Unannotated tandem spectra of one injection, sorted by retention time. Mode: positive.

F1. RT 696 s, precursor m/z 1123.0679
262.254, Intensität 117
264.270, Intensität 121
754.700, Intensität 196
782.736, Intensität 260
838.805, Intensität 119
840.813, Intensität 840
842.831, Intensität 554
866.829, Intensität 844
868.848, Intensität 1000
894.861, Intensität 243

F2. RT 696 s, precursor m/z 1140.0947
586.591, Intensität 87
612.599, Intensität 57
754.699, Intensität 184
782.737, Intensität 195
840.816, Intensität 561
842.829, Intensität 518
866.834, Intensität 568
868.841, Intensität 757
894.851, Intensität 202
1123.069, Intensität 1000

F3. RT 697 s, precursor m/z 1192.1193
262.253, Intensität 57
264.269, Intensität 26
610.591, Intensität 29
612.607, Intensität 131
808.753, Intensität 67
890.832, Intensität 60
892.847, Intensität 1000
894.861, Intensität 904
1175.095, Intensität 524

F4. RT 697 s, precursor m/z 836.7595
537.487, Intensität 266
549.482, Intensität 68
551.504, Intensität 53
562.488, Intensität 30
563.502, Intensität 361
565.513, Intensität 46
576.504, Intensität 24
577.518, Intensität 221
591.534, Intensität 57
836.763, Intensität 1000

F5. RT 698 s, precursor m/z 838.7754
537.487, Intensität 84
538.479, Intensität 44
539.489, Intensität 68
551.504, Intensität 129
564.514, Intensität 48
565.515, Intensität 302
567.520, Intensität 42
579.535, Intensität 86
593.551, Intensität 35
838.776, Intensität 1000

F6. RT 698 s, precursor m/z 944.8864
88.114, Intensität 749
352.397, Intensität 59
575.502, Intensität 1000
577.513, Intensität 118
603.534, Intensität 757
631.566, Intensität 54
647.627, Intensität 56
659.596, Intensität 106
687.624, Intensität 261
927.784, Intensität 69

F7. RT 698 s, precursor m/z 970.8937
88.114, Intensität 79
352.395, Intensität 37
575.505, Intensität 42
601.516, Intensität 776
603.532, Intensität 160
629.554, Intensität 22
685.611, Intensität 21
687.625, Intensität 38
953.879, Intensität 37
970.894, Intensität 1000

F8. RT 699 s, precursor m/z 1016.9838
603.532, Intensität 121
605.546, Intensität 462
631.565, Intensität 162
633.578, Intensität 404
661.609, Intensität 127
687.625, Intensität 301
689.641, Intensität 274
715.656, Intensität 504
717.672, Intensität 1000
743.688, Intensität 157

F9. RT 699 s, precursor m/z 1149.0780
262.249, Intensität 79
579.530, Intensität 68
612.603, Intensität 190
780.715, Intensität 386
808.741, Intensität 141
866.828, Intensität 845
868.844, Intensität 1000
870.864, Intensität 85
892.845, Intensität 540
894.858, Intensität 715

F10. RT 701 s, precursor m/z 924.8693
369.351, Intensität 395
577.519, Intensität 419
601.519, Intensität 395
603.539, Intensität 600
625.518, Intensität 973
625.589, Intensität 959
627.528, Intensität 542
651.536, Intensität 389
651.607, Intensität 1000
907.778, Intensität 698

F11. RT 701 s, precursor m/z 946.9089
88.114, Intensität 102
575.503, Intensität 141
577.515, Intensität 33
603.535, Intensität 73
647.633, Intensität 1000
649.647, Intensität 363
673.648, Intensität 420
675.663, Intensität 496
929.885, Intensität 137
946.900, Intensität 952

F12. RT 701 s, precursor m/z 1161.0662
575.502, Intensität 35
577.516, Intensität 210
579.531, Intensität 61
603.531, Intensität 283
605.547, Intensität 391
607.564, Intensität 79
859.773, Intensität 64
887.803, Intensität 79
1144.049, Intensität 39
1161.065, Intensität 1000

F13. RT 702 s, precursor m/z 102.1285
57.076, Intensität 10
58.069, Intensität 264
60.049, Intensität 327
60.085, Intensität 140
72.084, Intensität 50
73.093, Intensität 7
74.100, Intensität 171
102.130, Intensität 1000

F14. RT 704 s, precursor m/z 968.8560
88.114, Intensität 115
599.504, Intensität 20
601.517, Intensität 132
601.535, Intensität 65
603.525, Intensität 117
692.650, Intensität 21
694.635, Intensität 7
883.762, Intensität 165
968.856, Intensität 1000

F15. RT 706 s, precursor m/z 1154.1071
782.735, Intensität 132
854.825, Intensität 239
869.848, Intensität 134
870.836, Intensität 123
870.862, Intensität 140
871.855, Intensität 206
896.863, Intensität 146
897.875, Intensität 198
1137.085, Intensität 165
1154.110, Intensität 1000

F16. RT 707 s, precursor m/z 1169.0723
603.535, Intensität 161
867.835, Intensität 107
868.846, Intensität 256
869.845, Intensität 673
871.868, Intensität 102
894.863, Intensität 105
895.864, Intensität 328
897.879, Intensität 149
1152.101, Intensität 1000
1169.073, Intensität 502

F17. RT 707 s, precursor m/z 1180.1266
808.757, Intensität 286
878.826, Intensität 194
880.843, Intensität 1000
882.848, Intensität 314
882.875, Intensität 343
896.858, Intensität 170
897.850, Intensität 141
906.869, Intensität 202
1163.090, Intensität 759
1180.112, Intensität 294

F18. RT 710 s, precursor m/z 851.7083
549.484, Intensität 38
550.488, Intensität 75
551.502, Intensität 301
552.505, Intensität 496
577.517, Intensität 399
578.521, Intensität 1000
579.524, Intensität 22
580.529, Intensität 22
606.548, Intensität 35

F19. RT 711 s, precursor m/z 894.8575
88.113, Intensität 11
262.253, Intensität 103
264.269, Intensität 46
593.539, Intensität 12
597.485, Intensität 36
599.501, Intensität 30
612.604, Intensität 146
614.622, Intensität 31
877.730, Intensität 19
894.856, Intensität 1000

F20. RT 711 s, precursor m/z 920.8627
88.113, Intensität 148
551.503, Intensität 83
573.485, Intensität 29
575.493, Intensität 27
579.531, Intensität 46
599.500, Intensität 32
623.502, Intensität 27
663.624, Intensität 31
903.737, Intensität 36
920.854, Intensität 1000

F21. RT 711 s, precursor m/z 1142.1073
614.614, Intensität 77
756.713, Intensität 167
784.743, Intensität 135
840.812, Intensität 110
842.827, Intensität 490
868.839, Intensität 812
870.859, Intensität 291
896.876, Intensität 95
1125.076, Intensität 1000
1142.100, Intensität 308

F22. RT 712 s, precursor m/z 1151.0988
612.604, Intensität 93
614.616, Intensität 60
782.734, Intensität 131
810.760, Intensität 57
866.825, Intensität 135
868.840, Intensität 871
870.859, Intensität 333
894.855, Intensität 560
896.874, Intensität 255
1151.089, Intensität 1000

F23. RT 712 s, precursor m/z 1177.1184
262.251, Intensität 38
264.268, Intensität 26
612.603, Intensität 102
614.617, Intensität 38
808.748, Intensität 49
892.842, Intensität 113
894.856, Intensität 1000
896.870, Intensität 318
1177.105, Intensität 638

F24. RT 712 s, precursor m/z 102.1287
57.073, Intensität 9
58.069, Intensität 255
60.048, Intensität 369
60.084, Intensität 138
72.084, Intensität 52
74.099, Intensität 178
102.129, Intensität 1000

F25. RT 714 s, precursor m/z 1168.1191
264.272, Intensität 62
612.618, Intensität 50
614.626, Intensität 105
782.734, Intensität 332
866.820, Intensität 135
868.846, Intensität 806
870.856, Intensität 412
894.856, Intensität 503
896.872, Intensität 219
1151.095, Intensität 1000

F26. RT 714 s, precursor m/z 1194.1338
264.268, Intensität 37
612.604, Intensität 60
614.615, Intensität 48
808.745, Intensität 131
892.845, Intensität 195
894.859, Intensität 1000
896.878, Intensität 491
898.881, Intensität 22
1177.113, Intensität 740
1194.123, Intensität 87

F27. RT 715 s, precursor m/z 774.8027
85.104, Intensität 254
97.104, Intensität 145
139.149, Intensität 130
245.229, Intensität 230
263.239, Intensität 238
281.250, Intensität 369
475.519, Intensität 1000
492.560, Intensität 244
551.493, Intensität 345
757.777, Intensität 959

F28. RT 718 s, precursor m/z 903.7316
601.517, Intensität 64
602.521, Intensität 130
603.533, Intensität 544
604.537, Intensität 1000
605.546, Intensität 75
606.549, Intensität 117
630.557, Intensität 21
886.794, Intensität 64
903.726, Intensität 41

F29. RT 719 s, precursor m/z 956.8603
100.113, Intensität 21
102.129, Intensität 31
601.518, Intensität 28
607.557, Intensität 15
631.565, Intensität 22
657.579, Intensität 56
659.594, Intensität 32
896.702, Intensität 24
939.828, Intensität 34
956.856, Intensität 1000

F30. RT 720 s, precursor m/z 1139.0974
264.268, Intensität 75
770.729, Intensität 88
784.741, Intensität 79
854.830, Intensität 166
856.843, Intensität 755
858.871, Intensität 104
868.856, Intensität 69
882.866, Intensität 637
884.872, Intensität 196
1139.100, Intensität 1000

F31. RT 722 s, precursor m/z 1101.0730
88.113, Intensität 16
504.518, Intensität 18
522.526, Intensität 21
606.600, Intensität 31
760.753, Intensität 32
844.845, Intensität 459
862.850, Intensität 33
862.885, Intensität 30
872.878, Intensität 60
1101.070, Intensität 1000

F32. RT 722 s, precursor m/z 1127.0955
606.617, Intensität 40
786.761, Intensität 33
842.830, Intensität 75
844.844, Intensität 226
862.851, Intensität 30
870.859, Intensität 498
872.876, Intensität 71
888.866, Intensität 41
898.895, Intensität 37
1127.099, Intensität 1000

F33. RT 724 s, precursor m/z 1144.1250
264.269, Intensität 27
758.734, Intensität 37
786.769, Intensität 39
842.832, Intensität 130
844.845, Intensität 97
870.860, Intensität 456
872.888, Intensität 33
888.871, Intensität 33
1127.098, Intensität 1000
1144.109, Intensität 125

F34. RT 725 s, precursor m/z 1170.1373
264.268, Intensität 31
614.620, Intensität 56
784.755, Intensität 68
868.845, Intensität 230
870.859, Intensität 578
872.879, Intensität 38
896.870, Intensität 384
898.892, Intensität 69
1153.114, Intensität 1000
1170.136, Intensität 125

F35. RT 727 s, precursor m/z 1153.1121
264.269, Intensität 52
612.605, Intensität 33
614.622, Intensität 91
784.752, Intensität 123
868.845, Intensität 321
870.859, Intensität 713
872.879, Intensität 76
896.878, Intensität 453
898.892, Intensität 115
1153.113, Intensität 1000

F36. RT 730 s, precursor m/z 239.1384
105.035, Intensität 312
110.023, Intensität 98
119.088, Intensität 102
127.049, Intensität 336
163.076, Intensität 1000
197.088, Intensität 295
197.138, Intensität 131
221.190, Intensität 139
223.127, Intensität 140
239.141, Intensität 777

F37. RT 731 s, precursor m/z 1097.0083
573.483, Intensität 31
575.502, Intensität 12
601.513, Intensität 117
797.733, Intensität 170
799.749, Intensität 193
823.752, Intensität 17
825.775, Intensität 15
880.724, Intensität 13
1079.985, Intensität 66
1097.011, Intensität 1000

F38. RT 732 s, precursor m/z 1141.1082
88.112, Intensität 12
620.629, Intensität 31
772.753, Intensität 18
786.770, Intensität 34
856.841, Intensität 91
858.857, Intensität 208
876.864, Intensität 29
884.872, Intensität 249
902.880, Intensität 30
1141.102, Intensität 1000

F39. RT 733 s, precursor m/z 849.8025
549.486, Intensität 441
550.490, Intensität 809
551.501, Intensität 133
552.505, Intensität 236
575.502, Intensität 482
576.505, Intensität 1000
577.517, Intensität 223
578.520, Intensität 458
603.531, Intensität 89
604.536, Intensität 194

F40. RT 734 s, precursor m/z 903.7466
601.515, Intensität 76
602.520, Intensität 147
603.533, Intensität 561
604.536, Intensität 1000
605.545, Intensität 81
606.550, Intensität 123
886.789, Intensität 73

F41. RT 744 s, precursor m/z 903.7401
601.517, Intensität 67
602.519, Intensität 146
603.532, Intensität 565
604.537, Intensität 1000
605.546, Intensität 73
606.551, Intensität 122
886.791, Intensität 70
903.727, Intensität 56

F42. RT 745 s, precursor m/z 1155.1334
614.615, Intensität 15
616.637, Intensität 16
634.652, Intensität 31
786.768, Intensität 62
870.861, Intensität 155
872.873, Intensität 228
890.883, Intensität 32
898.890, Intensität 305
916.907, Intensität 22
1155.123, Intensität 1000

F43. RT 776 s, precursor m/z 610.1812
221.082, Intensität 182
267.000, Intensität 200
281.042, Intensität 59
281.051, Intensität 67
326.962, Intensität 34
339.293, Intensität 35
355.070, Intensität 571
400.984, Intensität 67
401.006, Intensität 51
610.183, Intensität 1000

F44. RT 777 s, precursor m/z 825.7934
523.470, Intensität 56
524.475, Intensität 104
525.478, Intensität 24
550.487, Intensität 22
551.501, Intensität 551
552.505, Intensität 1000
579.530, Intensität 52
580.537, Intensität 90

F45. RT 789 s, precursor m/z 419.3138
71.088, Intensität 121
85.103, Intensität 48
88.113, Intensität 138
89.118, Intensität 76
127.151, Intensität 98
149.024, Intensität 843
275.163, Intensität 58
293.177, Intensität 96
336.216, Intensität 26
419.312, Intensität 1000

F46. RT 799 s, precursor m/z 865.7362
563.498, Intensität 34
564.503, Intensität 53
565.515, Intensität 112
566.521, Intensität 178
577.518, Intensität 92
578.519, Intensität 141
591.528, Intensität 110
592.536, Intensität 211
606.552, Intensität 38
865.725, Intensität 1000

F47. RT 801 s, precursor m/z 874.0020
573.486, Intensität 204
574.490, Intensität 405
575.502, Intensität 524
576.505, Intensität 1000
578.518, Intensität 106
599.501, Intensität 271
600.505, Intensität 587
601.517, Intensität 145
602.521, Intensität 317
856.744, Intensität 442

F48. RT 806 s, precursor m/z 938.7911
59.064, Intensität 29
853.723, Intensität 1000
855.739, Intensität 42
856.737, Intensität 582
878.718, Intensität 34
880.742, Intensität 725
894.723, Intensität 85

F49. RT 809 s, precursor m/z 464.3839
74.099, Intensität 1000
88.113, Intensität 93
147.062, Intensität 29
223.064, Intensität 189
341.016, Intensität 300
343.005, Intensität 29
343.019, Intensität 154
429.089, Intensität 460
431.094, Intensität 82
447.115, Intensität 461

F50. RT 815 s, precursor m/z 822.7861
521.456, Intensität 40
522.457, Intensität 23
523.471, Intensität 604
548.475, Intensität 30
549.487, Intensität 1000
551.500, Intensität 206
576.506, Intensität 21
577.517, Intensität 513
605.546, Intensität 21

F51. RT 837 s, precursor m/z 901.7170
599.500, Intensität 27
600.504, Intensität 46
601.516, Intensität 569
602.521, Intensität 1000
603.532, Intensität 291
604.536, Intensität 529
866.763, Intensität 24
884.775, Intensität 194
901.721, Intensität 141

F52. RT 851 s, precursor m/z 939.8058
59.064, Intensität 26
617.515, Intensität 11
854.725, Intensität 150
856.730, Intensität 12
857.729, Intensität 7
857.756, Intensität 24
879.732, Intensität 95
881.751, Intensität 236
895.719, Intensität 13
939.812, Intensität 1000

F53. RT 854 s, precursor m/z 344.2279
98.984, Intensität 147
152.062, Intensität 41
153.069, Intensität 39
174.992, Intensität 125
215.026, Intensität 58
233.034, Intensität 39
250.999, Intensität 136
327.008, Intensität 330
327.078, Intensität 1000
327.202, Intensität 59

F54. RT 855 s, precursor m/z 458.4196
88.115, Intensität 1000
102.131, Intensität 148
132.138, Intensität 603
360.953, Intensität 205
375.211, Intensität 269
375.228, Intensität 269
375.265, Intensität 180
441.176, Intensität 130
441.315, Intensität 422
458.415, Intensität 909

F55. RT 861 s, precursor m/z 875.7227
575.502, Intensität 556
576.505, Intensität 1000
577.517, Intensität 377
578.521, Intensität 625
601.516, Intensität 415
602.521, Intensität 797
603.533, Intensität 86
604.536, Intensität 161
840.745, Intensität 22
858.759, Intensität 150

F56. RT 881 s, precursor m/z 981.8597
577.515, Intensität 56
601.519, Intensität 93
603.527, Intensität 93
639.483, Intensität 113
896.701, Intensität 77
896.769, Intensität 141
899.738, Intensität 164
921.708, Intensität 129
964.720, Intensität 275
981.856, Intensität 1000

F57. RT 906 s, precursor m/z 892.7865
88.114, Intensität 307
577.516, Intensität 250
591.529, Intensität 709
592.537, Intensität 517
593.543, Intensität 1000
604.537, Intensität 218
605.547, Intensität 648
619.561, Intensität 337
827.658, Intensität 390
857.704, Intensität 485

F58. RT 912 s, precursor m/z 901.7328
599.499, Intensität 29
600.505, Intensität 47
601.516, Intensität 531
602.520, Intensität 1000
603.531, Intensität 272
604.535, Intensität 507
628.538, Intensität 20
866.766, Intensität 23
884.773, Intensität 177

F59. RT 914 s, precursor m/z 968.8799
88.114, Intensität 267
599.503, Intensität 45
603.550, Intensität 41
852.710, Intensität 43
881.755, Intensität 38
883.765, Intensität 1000
908.774, Intensität 178
908.805, Intensität 56
910.791, Intensität 184
924.759, Intensität 101

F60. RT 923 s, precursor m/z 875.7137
575.502, Intensität 588
576.506, Intensität 1000
577.517, Intensität 386
578.521, Intensität 668
601.518, Intensität 417
602.521, Intensität 832
603.533, Intensität 91
604.536, Intensität 171
858.759, Intensität 167
875.706, Intensität 163

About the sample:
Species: Homo sapiens
Run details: material: white adipose tissue; method: positive ion mode; dose: 1 uM; time: 7 days
Project: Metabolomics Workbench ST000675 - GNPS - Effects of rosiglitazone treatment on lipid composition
